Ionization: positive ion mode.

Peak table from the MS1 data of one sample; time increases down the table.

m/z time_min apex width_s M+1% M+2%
110.017 12.61 4.3e1 126 - -
157.082 12.61 1.8e1 3 - -
142.990 12.61 1.8e1 8 - -
561.409 12.61 1.3e1 5 - -
243.881 12.63 3.2e1 16 - -
183.958 12.63 1.3e1 5 - -
115.964 12.63 3.3e1 28 - -
101.505 12.63 1.4e1 4 - -
182.966 12.65 3.8e1 6 - -
184.981 12.66 4.9e1 5 - -
111.519 12.68 3.7e1 8 - -
140.997 12.68 2.8e1 5 - -
112.515 12.68 2.5e1 17 - -
468.379 12.69 1.7e1 6 - -
223.987 12.71 3.0e1 9 - -
115.965 12.72 3.0e1 5 - -
112.518 12.72 2.6e1 5 - -
473.342 12.73 4.4e1 15 - -
101.070 12.73 1.7e1 12 - -
141.960 12.74 6.7e1 8 - -
157.083 12.74 2.8e1 7 - -
517.361 12.74 1.4e1 5 - -
143.961 12.75 5.3e1 6 - -
430.313 12.76 1.7e1 2 - -
117.958 12.76 1.6e1 7 - -
184.984 12.77 5.2e1 5 - -
241.883 12.77 3.4e1 14 - -
139.988 12.78 6.7e1 8 - -
243.885 12.78 2.7e1 3 - -
128.949 12.78 2.5e1 15 - -
140.949 12.78 2.5e1 5 - -
145.956 12.79 2.6e1 4 - -
125.972 12.79 1.8e1 2 - -
101.007 12.79 1.4e1 9 - -
429.309 12.80 6.6e1 10 - -
241.886 12.80 3.1e1 5 - -
101.504 12.80 1.2e1 13 - -
140.993 12.81 3.1e1 9 - -
223.986 12.81 2.5e1 4 - -
138.972 12.81 2.2e1 6 - -
